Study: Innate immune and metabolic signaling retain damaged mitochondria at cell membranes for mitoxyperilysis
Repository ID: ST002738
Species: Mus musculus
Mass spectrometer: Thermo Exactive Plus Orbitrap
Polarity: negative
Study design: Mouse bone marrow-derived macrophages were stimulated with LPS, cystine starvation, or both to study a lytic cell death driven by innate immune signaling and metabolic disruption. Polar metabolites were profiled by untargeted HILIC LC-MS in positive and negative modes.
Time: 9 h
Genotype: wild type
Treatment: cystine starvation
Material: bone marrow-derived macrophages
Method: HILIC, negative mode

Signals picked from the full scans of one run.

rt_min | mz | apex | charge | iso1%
10.96 | 279.098 | 4.2e4 | - | -
10.96 | 104.043 | 3.6e4 | - | -
11.00 | 542.337 | 1.1e6 | - | -
11.00 | 259.130 | 7.4e5 | 1 | 16
11.00 | 588.261 | 4.8e5 | - | -
11.00 | 544.334 | 3.5e5 | - | -
11.00 | 807.506 | 3.1e5 | - | -
11.00 | 134.061 | 3.0e5 | - | -
11.00 | 590.257 | 3.0e5 | - | -
11.00 | 734.501 | 2.4e5 | 1 | 42
11.00 | 166.837 | 2.2e5 | - | -
11.00 | 492.345 | 1.5e5 | - | -
11.00 | 229.119 | 1.3e5 | - | -
11.00 | 345.068 | 1.3e5 | - | -
11.00 | 316.082 | 1.2e5 | - | -
11.00 | 791.557 | 1.1e5 | - | -
11.00 | 376.224 | 7.4e4 | - | -
11.00 | 404.186 | 7.2e4 | - | -
11.00 | 194.046 | 7.1e4 | - | -
11.00 | 763.537 | 7.0e4 | - | -
11.00 | 203.052 | 5.5e4 | - | -
11.00 | 318.079 | 5.4e4 | - | -
11.00 | 214.028 | 5.2e4 | - | -
11.00 | 160.936 | 4.9e4 | - | -
11.00 | 74.940 | 4.8e4 | - | -
11.00 | 673.484 | 4.8e4 | - | -
11.00 | 204.034 | 4.3e4 | - | -
11.00 | 347.065 | 4.3e4 | - | -
11.00 | 748.518 | 4.2e4 | - | -
11.00 | 231.078 | 4.1e4 | - | -
11.00 | 177.023 | 4.0e4 | - | -
11.00 | 265.148 | 3.6e4 | - | -
11.05 | 360.160 | 4.8e5 | 1 | 14
11.05 | 201.055 | 1.9e5 | - | -
11.05 | 450.263 | 1.8e5 | - | -
11.05 | 538.267 | 1.7e5 | - | -
11.05 | 408.252 | 1.5e5 | - | -
11.05 | 398.134 | 8.9e4 | - | -
11.05 | 287.055 | 8.6e4 | - | -
11.05 | 816.580 | 4.6e4 | - | -
11.05 | 152.002 | 4.0e4 | - | -
11.09 | 528.286 | 8.3e5 | 1 | 26
11.09 | 277.119 | 4.2e5 | 1 | 16
11.09 | 279.111 | 3.1e5 | - | -
11.09 | 516.286 | 2.8e5 | - | -
11.09 | 552.330 | 1.1e5 | - | -
11.09 | 292.122 | 1.1e5 | - | -
11.09 | 281.109 | 9.8e4 | - | -
11.09 | 367.133 | 9.2e4 | - | -
11.09 | 112.015 | 8.0e4 | - | -
11.09 | 438.170 | 7.9e4 | - | -
11.09 | 518.283 | 7.1e4 | - | -
11.09 | 235.022 | 6.5e4 | - | -
11.09 | 293.054 | 6.5e4 | - | -
11.09 | 140.983 | 3.7e4 | - | -
11.09 | 301.051 | 3.6e4 | - | -
11.09 | 659.515 | 3.6e4 | - | -
11.13 | 164.839 | 1.1e6 | - | -
11.13 | 70.946 | 3.7e5 | - | -
11.13 | 72.943 | 2.8e5 | - | -
11.13 | 394.144 | 2.3e5 | 1 | 17
11.13 | 466.294 | 2.1e5 | - | -
11.13 | 466.330 | 2.0e5 | - | -
11.13 | 514.306 | 2.0e5 | - | -
11.13 | 430.121 | 1.9e5 | - | -
11.13 | 135.045 | 1.8e5 | - | -
11.13 | 168.832 | 1.4e5 | - | -
11.13 | 222.077 | 6.5e4 | - | -
11.13 | 412.201 | 5.7e4 | - | -
11.13 | 382.144 | 5.0e4 | - | -
11.13 | 259.039 | 4.4e4 | - | -
11.13 | 191.054 | 4.1e4 | - | -
11.17 | 353.118 | 5.5e5 | 1 | 17
11.17 | 199.805 | 2.2e5 | - | -
11.17 | 389.094 | 2.1e5 | - | -
11.17 | 188.093 | 1.7e5 | - | -
11.17 | 163.040 | 1.6e5 | - | -
11.17 | 390.170 | 1.4e5 | - | -
11.17 | 465.181 | 1.2e5 | - | -
11.17 | 165.078 | 1.0e5 | - | -
11.17 | 501.158 | 9.7e4 | - | -
11.17 | 391.091 | 6.2e4 | - | -
11.17 | 284.267 | 6.2e4 | - | -
11.17 | 426.147 | 5.6e4 | - | -
11.17 | 217.065 | 4.5e4 | - | -
11.17 | 261.055 | 4.2e4 | - | -
11.21 | 502.270 | 6.4e5 | 1 | 27
11.21 | 582.378 | 2.3e5 | - | -
11.21 | 450.299 | 1.2e5 | - | -
11.21 | 526.314 | 9.5e4 | - | -
11.21 | 220.065 | 6.6e4 | - | -
11.21 | 431.197 | 6.5e4 | - | -
11.21 | 483.318 | 4.6e4 | - | -
11.21 | 275.981 | 4.3e4 | - | -
11.21 | 245.114 | 4.1e4 | - | -
11.21 | 128.999 | 3.9e4 | - | -
11.21 | 251.078 | 3.6e4 | - | -
11.25 | 295.076 | 8.6e5 | 1 | 12
11.25 | 500.278 | 1.5e5 | - | -
11.25 | 568.269 | 8.3e4 | - | -
